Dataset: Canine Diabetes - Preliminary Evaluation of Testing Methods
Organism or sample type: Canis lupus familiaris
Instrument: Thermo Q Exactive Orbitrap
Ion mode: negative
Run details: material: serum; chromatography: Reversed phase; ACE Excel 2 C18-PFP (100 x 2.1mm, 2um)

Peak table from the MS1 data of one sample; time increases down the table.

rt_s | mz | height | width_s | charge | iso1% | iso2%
107 | 257.0777 | 4.0e5 | 3 | 1 | 13 | -
107 | 279.0595 | 2.6e5 | 3 | - | - | -
107 | 285.0111 | 1.6e5 | 4 | 1 | 9 | -
107 | 164.0119 | 1.3e5 | 4 | - | - | -
107 | 247.9843 | 4.0e5 | 4 | - | - | -
107 | 286.9700 | 3.2e5 | 3 | 1 | 10 | 4
107 | 235.0083 | 1.8e5 | 4 | 1 | 8 | -
107 | 318.0452 | 1.7e5 | 3 | 1 | 8 | -
107 | 150.0170 | 1.3e5 | 4 | - | - | -
107 | 303.0217 | 8.8e4 | 3 | - | - | -
107 | 97.9592 | 8.8e4 | 20 | - | - | -
107 | 309.9547 | 8.7e4 | 5 | - | - | -
107 | 168.0178 | 1.8e5 | 3 | - | - | -
107 | 296.0633 | 1.3e5 | 3 | - | - | -
107 | 301.9828 | 1.2e5 | 5 | - | - | -
107 | 129.0324 | 1.1e5 | 3 | - | - | -
107 | 384.9587 | 1.0e5 | 3 | - | - | -
107 | 229.0212 | 7.9e4 | 3 | - | - | -
107 | 357.0313 | 7.6e4 | 2 | - | - | -
107 | 278.9981 | 5.0e5 | 3 | 1 | 8 | -
107 | 240.0124 | 4.7e5 | 4 | - | - | -
107 | 278.9799 | 1.2e5 | 37 | - | - | -
107 | 345.9725 | 1.0e5 | 4 | - | - | -
107 | 185.9938 | 1.9e5 | 5 | - | - | -
108 | 331.1257 | 1.7e5 | 3 | - | - | -
108 | 169.0255 | 8.9e4 | 3 | - | - | -
108 | 165.0054 | 9.8e4 | 3 | - | - | -
108 | 259.0933 | 8.7e4 | 2 | - | - | -
108 | 98.9556 | 4.4e5 | 25 | - | - | -
109 | 238.0599 | 1.7e5 | 3 | - | - | -
109 | 176.0563 | 1.6e5 | 3 | - | - | -
109 | 300.0505 | 3.5e5 | 3 | - | - | -
109 | 248.0885 | 1.3e5 | 3 | - | - | -
109 | 71.0132 | 1.1e5 | 4 | - | - | -
109 | 98.9641 | 8.9e4 | 19 | - | - | -
109 | 89.0112 | 1.6e5 | 2 | - | - | -
110 | 298.9168 | 3.4e5 | 34 | 1 | 17 | -
110 | 198.0383 | 1.2e5 | 5 | - | - | -
110 | 114.0561 | 7.4e4 | 4 | - | - | -
111 | 236.9320 | 7.7e4 | 26 | - | - | -
111 | 198.0770 | 7.5e4 | 4 | - | - | -
111 | 88.8992 | 8.2e4 | 2 | - | - | -
112 | 310.9686 | 1.2e5 | 4 | - | - | -
112 | 89.0749 | 1.0e5 | 3 | - | - | -
113 | 302.9969 | 2.0e5 | 4 | - | - | -
113 | 111.0087 | 1.7e5 | 4 | - | - | -
113 | 288.9871 | 1.3e5 | 4 | 1 | 8 | -
113 | 197.0397 | 3.7e5 | 4 | - | - | -
113 | 89.0112 | 1.4e5 | 2 | - | - | -
114 | 197.8079 | 2.1e5 | 4 | - | - | -
114 | 195.8109 | 1.9e5 | 4 | - | - | -
114 | 199.8050 | 1.2e5 | 3 | - | - | -
117 | 137.0356 | 1.8e5 | 3 | 1 | 4 | -
117 | 116.0352 | 1.2e5 | 4 | - | - | -
117 | 139.0513 | 1.0e5 | 3 | - | - | -
117 | 183.0410 | 1.2e5 | 3 | - | - | -
118 | 257.8190 | 1.1e5 | 13 | - | - | -
118 | 100.9878 | 1.7e5 | 18 | - | - | -
118 | 136.0282 | 1.1e5 | 3 | - | - | -
118 | 271.0318 | 1.1e5 | 3 | - | - | -
118 | 173.0454 | 8.7e4 | 5 | - | - | -
118 | 221.0542 | 8.4e4 | 4 | - | - | -
119 | 181.0366 | 5.3e5 | 3 | 1 | 7 | -
119 | 147.0299 | 1.9e5 | 4 | - | - | -
119 | 203.0185 | 1.6e5 | 4 | 1 | 5 | -
119 | 137.0468 | 1.4e5 | 3 | - | - | -
119 | 171.0079 | 1.2e5 | 3 | - | - | -
119 | 255.8220 | 1.3e5 | 15 | - | - | -
119 | 186.9925 | 9.0e4 | 4 | - | - | -
120 | 125.0216 | 8.5e4 | 3 | - | - | -
121 | 98.9555 | 2.4e5 | 9 | - | - | -
121 | 89.0756 | 1.1e5 | 1 | - | - | -
121 | 115.0036 | 1.8e5 | 4 | - | - | -
122 | 197.8079 | 1.9e5 | 5 | - | - | -
122 | 199.8050 | 8.8e4 | 5 | - | - | -
122 | 195.8108 | 1.7e5 | 5 | - | - | -
123 | 206.9942 | 7.6e4 | 13 | - | - | -
123 | 129.0194 | 2.0e5 | 4 | 1 | 5 | -
124 | 141.0028 | 2.1e5 | 14 | - | - | -
124 | 250.9841 | 1.1e5 | 14 | - | - | -
125 | 232.9977 | 4.8e5 | 4 | 1 | 7 | -
125 | 89.0096 | 2.2e5 | 35 | - | - | -
125 | 160.9986 | 1.4e5 | 4 | 1 | 5 | 39
125 | 222.9891 | 8.7e4 | 4 | - | - | -
125 | 300.9853 | 7.4e4 | 4 | - | - | -
125 | 215.0173 | 2.9e5 | 4 | - | - | -
125 | 89.0107 | 1.9e5 | 4 | - | - | -
125 | 172.0309 | 7.7e4 | 4 | - | - | -
126 | 147.0298 | 3.7e5 | 3 | 1 | 7 | -
126 | 202.9640 | 1.3e5 | 3 | - | - | -
126 | 276.9875 | 1.5e5 | 4 | - | - | -
126 | 229.0691 | 1.5e5 | 3 | 1 | 6 | -
126 | 360.1409 | 9.6e4 | 2 | - | - | -
127 | 392.0944 | 1.7e5 | 3 | 1 | 17 | -
127 | 375.0676 | 1.2e5 | 3 | 1 | 10 | -
127 | 330.0941 | 1.0e5 | 3 | - | - | -
127 | 354.0601 | 1.8e5 | 3 | 1 | 6 | -
127 | 100.9878 | 1.8e5 | 3 | - | - | -
127 | 294.0673 | 9.0e4 | 3 | - | - | -
127 | 292.0704 | 2.8e5 | 3 | - | - | -
127 | 285.0726 | 9.7e4 | 3 | 1 | 10 | -
127 | 396.1079 | 8.8e4 | 2 | - | - | -
127 | 370.0865 | 7.6e4 | 3 | - | - | -
128 | 183.9998 | 5.1e5 | 3 | 1 | 6 | 2
128 | 140.0105 | 2.2e5 | 12 | - | - | -
128 | 241.0118 | 1.0e5 | 3 | - | - | -
128 | 205.0352 | 2.0e5 | 3 | 1 | 11 | -
129 | 240.9277 | 1.1e5 | 27 | - | - | -
129 | 216.0987 | 8.7e4 | 4 | - | - | -
129 | 226.0832 | 1.9e5 | 2 | 1 | 11 | -
129 | 362.0839 | 8.1e4 | 2 | - | - | -
129 | 272.0886 | 5.9e5 | 2 | 1 | 12 | -
130 | 100.9878 | 1.3e5 | 2 | - | - | -
130 | 262.0596 | 1.6e5 | 2 | - | - | -
130 | 188.0563 | 2.2e5 | 4 | 1 | 8 | -
130 | 158.0822 | 1.1e5 | 3 | - | - | -
131 | 260.0450 | 2.4e5 | 4 | 1 | 11 | -
131 | 188.1040 | 2.2e5 | 4 | 1 | 9 | -
131 | 164.8360 | 2.0e5 | 18 | - | - | -
131 | 174.0770 | 1.8e5 | 4 | - | - | -
131 | 147.0662 | 9.6e4 | 4 | - | - | -
131 | 210.9722 | 8.0e4 | 11 | - | - | -
131 | 276.0172 | 1.9e5 | 4 | 1 | 15 | -
131 | 145.0367 | 1.8e5 | 3 | - | - | -
131 | 100.9878 | 1.4e5 | 4 | - | - | -
131 | 278.0990 | 1.2e5 | 4 | - | - | -
131 | 133.0506 | 2.2e5 | 4 | 1 | 4 | -
131 | 88.9665 | 1.9e5 | 2 | - | - | -
131 | 181.0131 | 9.0e4 | 3 | - | - | -
132 | 198.0383 | 1.3e5 | 4 | - | - | -
132 | 88.0400 | 1.2e5 | 4 | - | - | -
132 | 164.9272 | 2.0e5 | 28 | - | - | -
132 | 242.9433 | 1.4e5 | 27 | - | - | -
132 | 89.0753 | 1.3e5 | 2 | - | - | -
132 | 198.0747 | 8.3e4 | 4 | - | - | -
132 | 160.8420 | 6.3e5 | 19 | - | - | -
132 | 162.8390 | 6.2e5 | 18 | - | - | -
132 | 129.0558 | 9.3e4 | 6 | - | - | -
133 | 152.0466 | 9.0e4 | 3 | - | - | -
135 | 219.0774 | 9.2e4 | 4 | 1 | 13 | -
136 | 73.0289 | 3.5e5 | 5 | 1 | 3 | -
136 | 185.0066 | 2.6e5 | 4 | 1 | 5 | -
136 | 99.0085 | 1.8e5 | 5 | - | - | -
136 | 206.9884 | 9.8e4 | 3 | - | - | -
136 | 228.9963 | 3.5e5 | 4 | - | - | -
136 | 139.0013 | 1.1e5 | 3 | - | - | -
136 | 197.8079 | 8.5e4 | 10 | - | - | -
136 | 121.0328 | 6.6e5 | 4 | - | - | -
136 | 174.9775 | 1.2e5 | 3 | - | - | -
136 | 257.0278 | 9.4e4 | 3 | - | - | -
137 | 243.0483 | 1.5e5 | 3 | 1 | 7 | -
137 | 332.0733 | 3.8e5 | 3 | 1 | 14 | -
137 | 242.0781 | 3.9e5 | 4 | 1 | 10 | -
137 | 288.0836 | 3.4e5 | 3 | 1 | 14 | -
137 | 278.0545 | 9.8e4 | 3 | - | - | -
137 | 378.0787 | 8.8e4 | 3 | 1 | 13 | -
138 | 162.9952 | 1.0e5 | 4 | - | - | -
138 | 100.9878 | 1.5e5 | 5 | - | - | -
138 | 346.1254 | 1.1e5 | 2 | 1 | 11 | -
138 | 276.9875 | 2.4e5 | 4 | - | - | -
138 | 291.0397 | 1.9e5 | 3 | - | - | -
138 | 143.0322 | 1.6e5 | 3 | - | - | -
138 | 202.9641 | 1.2e5 | 4 | - | - | -
138 | 222.9690 | 9.1e4 | 4 | - | - | -
138 | 222.9892 | 8.3e4 | 4 | - | - | -
138 | 239.0147 | 7.6e4 | 4 | - | - | -
139 | 215.0173 | 6.0e5 | 4 | 1 | 9 | -
139 | 229.0691 | 5.4e5 | 3 | 1 | 9 | -
139 | 232.9977 | 4.8e5 | 5 | - | - | -
139 | 160.9985 | 2.8e5 | 4 | - | - | -
139 | 215.0732 | 2.3e5 | 3 | 1 | 6 | -
139 | 320.9772 | 9.8e4 | 4 | - | - | -
139 | 300.9851 | 8.8e4 | 5 | - | - | -
139 | 193.0096 | 7.7e4 | 4 | - | - | -
139 | 147.0663 | 1.1e5 | 3 | - | - | -
139 | 100.9878 | 1.4e5 | 1 | - | - | -
140 | 322.8977 | 2.0e5 | 275 | - | - | -
142 | 102.0558 | 3.7e5 | 4 | - | - | -
142 | 100.9878 | 1.3e5 | 2 | - | - | -
142 | 213.0492 | 9.6e4 | 4 | - | - | -
143 | 190.9284 | 2.6e5 | 8 | - | - | -
143 | 255.8220 | 7.9e4 | 9 | - | - | -
144 | 89.0098 | 2.3e5 | 8 | - | - | -
145 | 263.0031 | 9.7e4 | 3 | - | - | -
145 | 89.0750 | 7.9e4 | 3 | - | - | -
145 | 219.0135 | 1.2e5 | 4 | - | - | -
147 | 241.0214 | 5.0e5 | 4 | 1 | 8 | -
147 | 92.0066 | 2.0e5 | 23 | - | - | -
147 | 97.0039 | 9.4e4 | 7 | - | - | -
147 | 210.9722 | 1.2e5 | 5 | - | - | -
147 | 284.0253 | 8.4e4 | 7 | 1 | 10 | -
148 | 249.0072 | 7.7e4 | 6 | - | - | -
148 | 174.0771 | 3.3e5 | 4 | 1 | 10 | -
148 | 183.0331 | 2.8e5 | 6 | 1 | 6 | -
148 | 148.9545 | 2.4e5 | 10 | - | - | -
148 | 132.9950 | 2.5e5 | 5 | - | - | -
148 | 100.9879 | 1.7e5 | 18 | - | - | -
148 | 274.0017 | 7.8e4 | 7 | - | - | -
148 | 130.0873 | 4.7e5 | 5 | 1 | 8 | -
148 | 260.0450 | 2.8e5 | 6 | 1 | 10 | -
148 | 164.8360 | 1.4e5 | 8 | - | - | -
148 | 178.9577 | 9.4e4 | 255 | - | - | -
149 | 198.0746 | 1.1e5 | 6 | - | - | -
149 | 144.0302 | 1.9e5 | 4 | - | - | -
149 | 173.0202 | 1.3e5 | 4 | - | - | -
149 | 279.0354 | 8.3e4 | 3 | - | - | -
149 | 129.0194 | 1.4e5 | 7 | - | - | -
149 | 276.0172 | 2.5e5 | 7 | 1 | 14 | -
150 | 129.0558 | 1.4e5 | 9 | 1 | 4 | -
150 | 146.0823 | 8.9e4 | 4 | - | - | -
150 | 89.0751 | 9.1e4 | 2 | - | - | -
151 | 164.0578 | 1.3e5 | 4 | - | - | -
151 | 173.0090 | 1.3e5 | 14 | - | - | -
152 | 117.0192 | 5.7e5 | 5 | 1 | 5 | -
152 | 208.9169 | 8.0e4 | 283 | - | - | -
152 | 89.0099 | 2.2e5 | 2 | - | - | -
153 | 344.9896 | 1.4e5 | 14 | - | - | -
153 | 300.9998 | 1.2e5 | 14 | - | - | -
155 | 230.9967 | 2.0e5 | 12 | - | - | -
156 | 88.8994 | 8.1e4 | 2 | - | - | -
156 | 148.9243 | 3.5e5 | 6 | 1 | 3 | -
157 | 155.0826 | 7.9e4 | 5 | - | - | -
157 | 188.0022 | 1.2e5 | 6 | - | - | -
157 | 128.0718 | 7.5e4 | 5 | - | - | -
158 | 150.9222 | 3.7e5 | 5 | - | - | -
158 | 89.0100 | 2.3e5 | 11 | - | - | -
159 | 144.9229 | 7.5e4 | 52 | - | - | -
160 | 188.9129 | 2.3e5 | 257 | - | - | -
160 | 89.0751 | 8.5e4 | 2 | - | - | -
160 | 88.9007 | 7.4e4 | 2 | - | - | -
161 | 88.8990 | 8.1e4 | 2 | - | - | -
162 | 197.8079 | 7.4e4 | 11 | - | - | -
162 | 147.0663 | 7.6e4 | 4 | - | - | -
166 | 289.0676 | 2.5e5 | 4 | 1 | 11 | -
166 | 146.9386 | 2.0e5 | 47 | - | - | -
166 | 279.0386 | 1.2e5 | 4 | - | - | -
167 | 243.0620 | 3.3e5 | 4 | - | - | -
167 | 333.0574 | 2.3e5 | 4 | 1 | 15 | -
169 | 89.0098 | 2.3e5 | 6 | - | - | -
170 | 88.8990 | 1.2e5 | 3 | - | - | -
170 | 89.0751 | 1.3e5 | 2 | - | - | -
170 | 167.0461 | 2.8e5 | 5 | 1 | 9 | -
170 | 88.9011 | 9.6e4 | 3 | - | - | -
171 | 298.9166 | 2.3e5 | 45 | 1 | 16 | 9
171 | 100.9879 | 1.5e5 | 12 | - | - | -
171 | 302.0992 | 5.3e5 | 5 | 1 | 12 | -
171 | 256.0938 | 3.4e5 | 5 | 1 | 12 | -
171 | 89.0097 | 2.4e5 | 12 | - | - | -
172 | 137.0356 | 4.4e5 | 4 | 1 | 8 | -
172 | 92.0066 | 2.0e5 | 25 | - | - | -
173 | 160.0437 | 1.1e5 | 4 | - | - | -
175 | 88.8992 | 7.9e4 | 2 | - | - | -
175 | 88.9651 | 2.3e5 | 8 | - | - | -
175 | 89.0748 | 8.3e4 | 2 | - | - | -
176 | 89.0112 | 1.7e5 | 2 | - | - | -
177 | 161.0455 | 6.0e5 | 14 | - | - | -
178 | 292.1400 | 8.8e4 | 5 | 1 | 27 | -
179 | 100.9879 | 1.4e5 | 7 | - | - | -
180 | 235.0221 | 8.9e4 | 4 | 1 | 9 | -
181 | 121.0295 | 1.3e5 | 7 | - | - | -
181 | 192.0699 | 7.4e4 | 4 | - | - | -
183 | 100.9879 | 1.5e5 | 7 | - | - | -
186 | 115.0400 | 1.9e5 | 17 | 1 | 5 | -
187 | 172.0615 | 1.1e5 | 5 | 1 | 7 | -
187 | 100.9879 | 1.3e5 | 1 | - | - | -
188 | 89.0096 | 2.3e5 | 4 | - | - | -
189 | 167.0209 | 9.0e4 | 4 | - | - | -
189 | 89.0748 | 7.5e4 | 1 | - | - | -
189 | 197.0314 | 2.1e5 | 4 | - | - | -
189 | 88.8994 | 8.6e4 | 1 | - | - | -
191 | 172.9405 | 2.6e5 | 267 | 1 | 3 | -
192 | 100.9879 | 1.3e5 | 6 | - | - | -
193 | 89.0098 | 2.3e5 | 15 | - | - | -
193 | 88.9654 | 2.3e5 | 4 | - | - | -
194 | 92.0066 | 1.9e5 | 22 | - | - | -
196 | 89.0752 | 7.7e4 | 1 | - | - | -
198 | 89.0759 | 7.7e4 | 2 | - | - | -
198 | 89.0751 | 9.7e4 | 2 | - | - | -
199 | 192.0701 | 7.9e4 | 4 | - | - | -
199 | 88.9654 | 2.3e5 | 8 | - | - | -
199 | 128.9805 | 1.0e5 | 282 | - | - | -
200 | 88.8990 | 8.6e4 | 1 | - | - | -
200 | 224.0564 | 1.2e5 | 4 | - | - | -
200 | 292.0438 | 1.0e5 | 5 | - | - | -
200 | 100.9879 | 2.5e5 | 12 | - | - | -
200 | 186.0866 | 2.4e5 | 4 | - | - | -
200 | 354.0142 | 1.4e5 | 5 | 1 | 16 | -
200 | 445.0928 | 9.7e4 | 4 | - | - | -
201 | 242.0669 | 4.1e5 | 5 | 1 | 15 | -
201 | 147.0663 | 3.3e5 | 4 | - | - | -
201 | 238.0251 | 1.7e5 | 5 | - | - | -
201 | 198.0771 | 9.4e4 | 5 | - | - | -
201 | 88.9005 | 8.6e4 | 2 | - | - | -
201 | 389.1423 | 7.4e4 | 4 | 1 | 24 | -
201 | 310.0244 | 2.8e5 | 5 | - | - | -
201 | 210.9721 | 2.0e5 | 6 | - | - | -
201 | 249.0573 | 1.1e5 | 6 | - | - | -
201 | 196.0615 | 9.6e4 | 4 | - | - | -
201 | 288.9496 | 9.4e4 | 6 | - | - | -
201 | 131.9986 | 9.2e4 | 5 | - | - | -
201 | 132.9950 | 3.6e5 | 5 | - | - | -
201 | 316.0415 | 1.1e5 | 7 | - | - | -
201 | 97.0039 | 8.1e4 | 7 | - | - | -
202 | 325.9969 | 9.1e4 | 6 | - | - | -
203 | 89.0753 | 1.0e5 | 2 | - | - | -
203 | 266.9448 | 8.8e4 | 8 | - | - | -
204 | 121.0295 | 1.8e5 | 15 | 1 | 10 | -
205 | 89.0106 | 1.9e5 | 3 | - | - | -
205 | 72.9925 | 3.1e5 | 6 | - | - | -
205 | 144.0666 | 9.5e4 | 6 | - | - | -
207 | 89.0114 | 1.1e5 | 1 | - | - | -
208 | 72.9925 | 2.9e5 | 5 | - | - | -
209 | 92.0066 | 1.8e5 | 12 | - | - | -
212 | 179.0383 | 1.8e5 | 7 | - | - | -
213 | 89.0749 | 8.3e4 | 3 | - | - | -
213 | 88.8989 | 7.9e4 | 3 | - | - | -
215 | 88.9655 | 2.3e5 | 10 | - | - | -
215 | 88.8992 | 7.7e4 | 1 | - | - | -
215 | 150.9627 | 9.8e4 | 257 | - | - | -
216 | 202.9414 | 2.3e5 | 285 | - | - | -
216 | 312.9424 | 3.4e5 | 264 | - | - | -
216 | 89.0111 | 1.7e5 | 2 | - | - | -
217 | 100.9879 | 1.4e5 | 5 | - | - | -
217 | 129.0194 | 1.3e5 | 11 | - | - | -
217 | 263.0228 | 1.5e5 | 15 | 1 | 13 | -
218 | 100.9878 | 1.3e5 | 2 | - | - | -
219 | 145.0506 | 2.5e5 | 5 | 1 | 8 | -
220 | 89.0763 | 1.1e5 | 2 | - | - | -
222 | 92.0066 | 2.0e5 | 8 | - | - | -
222 | 88.8994 | 9.9e4 | 3 | - | - | -
222 | 100.9879 | 1.4e5 | 17 | - | - | -
222 | 89.0098 | 2.5e5 | 21 | - | - | -
224 | 162.0594 | 2.2e5 | 5 | 1 | 9 | 4
224 | 250.0389 | 1.1e5 | 16 | - | - | -
224 | 88.8991 | 1.0e5 | 2 | - | - | -
225 | 89.0750 | 1.1e5 | 3 | - | - | -
225 | 89.0765 | 1.0e5 | 1 | - | - | -
225 | 88.9014 | 7.7e4 | 2 | - | - | -
225 | 202.1197 | 1.4e5 | 5 | 1 | 7 | -
226 | 240.9105 | 9.8e4 | 199 | - | - | -
226 | 92.0066 | 1.9e5 | 2 | - | - | -
228 | 92.0066 | 1.7e5 | 4 | - | - | -
228 | 219.0774 | 1.6e5 | 5 | 1 | 11 | -
229 | 146.9611 | 2.9e5 | 317 | - | - | -
232 | 222.9470 | 1.0e5 | 247 | - | - | -
233 | 88.9652 | 2.4e5 | 8 | - | - | -
233 | 92.0066 | 1.9e5 | 3 | - | - | -
234 | 89.0237 | 3.6e5 | 23 | - | - | -
234 | 89.0098 | 2.3e5 | 2 | - | - | -
234 | 89.0750 | 1.4e5 | 4 | - | - | -
234 | 88.8990 | 1.2e5 | 4 | - | - | -
234 | 89.0767 | 1.3e5 | 2 | - | - | -
234 | 88.9010 | 1.2e5 | 4 | - | - | -
236 | 79.9566 | 7.9e4 | 1 | - | - | -
237 | 92.0066 | 1.8e5 | 3 | - | - | -
238 | 92.0066 | 1.8e5 | 2 | - | - | -
240 | 89.0751 | 1.0e5 | 2 | - | - | -
240 | 88.8991 | 8.0e4 | 2 | - | - | -
240 | 79.9566 | 1.3e5 | 4 | - | - | -
241 | 92.0066 | 1.9e5 | 2 | - | - | -
241 | 250.9866 | 7.8e4 | 14 | - | - | -
241 | 318.9439 | 1.3e5 | 15 | - | - | -
242 | 79.9566 | 1.7e5 | 12 | - | - | -
242 | 100.9879 | 1.4e5 | 5 | - | - | -
243 | 300.9634 | 6.4e5 | 16 | 1 | 11 | -
243 | 298.9166 | 2.7e5 | 56 | - | - | -
243 | 195.8107 | 9.3e4 | 12 | - | - | -
243 | 255.8221 | 8.5e4 | 19 | - | - | -
243 | 400.9614 | 1.3e5 | 11 | - | - | -
243 | 412.9405 | 7.6e4 | 15 | - | - | -
243 | 108.0211 | 7.4e4 | 14 | - | - | -
243 | 257.8190 | 7.5e4 | 17 | - | - | -
244 | 256.9736 | 3.6e5 | 16 | - | - | -
244 | 204.9800 | 2.6e5 | 40 | - | - | -
244 | 92.0066 | 2.0e5 | 4 | - | - | -
244 | 406.9235 | 1.3e5 | 15 | 1 | 18 | -
244 | 278.9799 | 9.2e4 | 39 | - | - | -
244 | 197.8079 | 1.0e5 | 16 | - | - | -
245 | 100.9879 | 1.4e5 | 4 | - | - | -
246 | 109.0287 | 1.5e5 | 14 | - | - | -
246 | 362.9342 | 7.4e4 | 14 | - | - | -
246 | 92.0066 | 2.1e5 | 16 | - | - | -
246 | 246.9449 | 1.1e5 | 21 | - | - | -
247 | 100.9879 | 1.6e5 | 7 | - | - | -
248 | 260.0232 | 3.1e5 | 9 | - | - | -
248 | 88.8990 | 8.8e4 | 3 | - | - | -
248 | 89.0749 | 1.3e5 | 4 | - | - | -
251 | 188.0928 | 1.7e5 | 6 | - | - | -
252 | 88.9653 | 2.6e5 | 19 | - | - | -
254 | 88.8990 | 1.1e5 | 1 | - | - | -
255 | 89.0751 | 9.4e4 | 3 | - | - | -
258 | 89.0100 | 2.3e5 | 7 | - | - | -
259 | 89.0767 | 8.9e4 | 1 | - | - | -
260 | 89.0748 | 8.2e4 | 2 | - | - | -
260 | 100.9879 | 1.5e5 | 20 | - | - | -
260 | 88.9653 | 2.2e5 | 8 | - | - | -
263 | 92.0066 | 1.7e5 | 2 | - | - | -
264 | 89.0750 | 8.9e4 | 7 | - | - | -
264 | 216.0877 | 7.7e4 | 6 | - | - | -
269 | 88.8993 | 8.3e4 | 3 | - | - | -
